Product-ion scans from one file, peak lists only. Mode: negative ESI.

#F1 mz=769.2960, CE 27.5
{"ms2": {"96.9600": 100, "61.9883": 13}}

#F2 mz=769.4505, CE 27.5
{"ms2": {"751.3816": 24, "279.2341": 54, "255.2323": 92, "250.7943": 23, "209.1182": 48, "84.9306": 19, "82.9610": 82, "80.9651": 100, "79.9568": 26, "61.9883": 72}}

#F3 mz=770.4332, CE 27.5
{"ms2": {"61.9883": 100}}

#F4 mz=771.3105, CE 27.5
{"ms2": {"96.9600": 100}}

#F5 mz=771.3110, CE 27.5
{"ms2": {"96.9601": 100}}

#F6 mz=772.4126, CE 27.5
{"ms2": {"61.9883": 100}}

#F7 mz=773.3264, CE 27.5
{"ms2": {"96.9600": 100}}

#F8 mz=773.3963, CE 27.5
{"ms2": {"730.4097": 23, "729.4057": 100, "525.3422": 20, "479.3378": 6, "464.3148": 5, "345.2279": 6, "179.1077": 18, "164.0842": 7, "163.0764": 10, "150.0686": 38, "149.0606": 6, "96.9601": 12, "59.0138": 5}}

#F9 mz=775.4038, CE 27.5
{"ms2": {"775.4034": 44, "445.2080": 11, "294.2148": 6, "293.2121": 59, "253.0927": 17, "235.0816": 7, "227.1293": 21, "210.1213": 5, "209.1183": 100, "171.1028": 4, "96.9599": 4, "70.0087": 7, "61.9883": 5}}

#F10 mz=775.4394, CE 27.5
{"ms2": {"762.3639": 19, "572.6303": 17, "470.9110": 17, "387.9441": 16, "343.2268": 17, "277.2172": 33, "273.2380": 15, "211.1337": 19, "171.1030": 22, "137.8634": 17, "78.9590": 30, "62.9473": 14, "62.0909": 15, "61.9882": 100}}

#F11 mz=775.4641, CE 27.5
{"ms2": {"96.9601": 100}}

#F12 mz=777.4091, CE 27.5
{"ms2": {"777.4098": 100, "225.0071": 22, "206.9966": 4, "164.9861": 16, "152.9861": 8, "148.9912": 8, "134.9758": 5, "125.0242": 5, "122.9756": 6, "106.9806": 4, "94.9808": 21, "85.0297": 3, "80.9651": 82, "79.9573": 17, "78.9859": 7, "71.0138": 9}}

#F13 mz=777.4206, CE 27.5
{"ms2": {"777.4284": 70, "620.9921": 6, "595.9329": 7, "445.2066": 22, "329.2315": 6, "296.2323": 8, "295.2275": 79, "287.9775": 6, "253.0923": 19, "227.1287": 21, "211.1336": 10, "209.1179": 100, "197.1176": 24, "171.1024": 7, "163.1127": 6, "152.9957": 15, "140.8842": 8, "125.0248": 8, "114.9959": 6, "96.9600": 14, "78.9591": 30, "61.9881": 18}}

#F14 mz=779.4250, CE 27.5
{"ms2": {"779.4226": 100, "225.0071": 25, "164.9861": 13, "152.9863": 7, "148.9914": 6, "134.9760": 6, "125.0243": 3, "122.9758": 5, "106.9808": 4, "94.9808": 19, "87.0086": 4, "82.9609": 4, "80.9651": 80, "79.9573": 14, "78.9858": 7, "71.0139": 9}}

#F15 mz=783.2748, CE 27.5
{"ms2": {"454.1826": 12, "453.1797": 100, "96.9601": 78}}

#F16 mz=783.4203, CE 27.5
{"ms2": {"783.4190": 95, "739.3928": 4, "225.0071": 19, "164.9861": 11, "152.9860": 6, "148.9913": 6, "134.9758": 6, "94.9808": 15, "80.9651": 75, "79.9573": 14, "78.9859": 6, "71.0138": 7, "61.9883": 100}}

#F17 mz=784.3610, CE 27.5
{"ms2": {"61.9883": 100}}

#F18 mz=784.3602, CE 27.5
{"ms2": {"61.9883": 100}}

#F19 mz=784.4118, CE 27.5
{"ms2": {"61.9883": 100}}

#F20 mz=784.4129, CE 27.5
{"ms2": {"784.4220": 6, "80.9652": 6, "61.9883": 100}}

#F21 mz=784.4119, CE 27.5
{"ms2": {"61.9883": 100}}

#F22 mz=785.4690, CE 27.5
{"ms2": {"280.2365": 9, "279.2327": 100, "253.0925": 7, "235.0819": 4, "227.1288": 8, "209.1181": 62, "116.9285": 11, "80.9651": 14, "71.0138": 4, "61.9883": 90}}

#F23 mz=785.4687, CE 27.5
{"ms2": {"280.2363": 10, "279.2327": 97, "253.0926": 8, "235.0818": 6, "227.1287": 8, "225.0077": 4, "209.1181": 63, "116.9286": 14, "80.9651": 17, "61.9883": 100}}

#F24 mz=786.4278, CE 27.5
{"ms2": {"61.9883": 100}}

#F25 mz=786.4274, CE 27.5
{"ms2": {"61.9883": 100}}

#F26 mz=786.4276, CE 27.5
{"ms2": {"61.9883": 100}}

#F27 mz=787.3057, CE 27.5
{"ms2": {"96.9601": 100}}

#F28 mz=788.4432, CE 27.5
{"ms2": {"61.9883": 100}}

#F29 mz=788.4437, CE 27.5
{"ms2": {"61.9883": 100}}

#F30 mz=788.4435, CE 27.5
{"ms2": {"61.9883": 100}}

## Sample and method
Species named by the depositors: Camellia sinensis
Mass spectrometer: Q Exactive
Study: Reference metabolome of Camellia sinensis, several tissues, redundant spectra removed
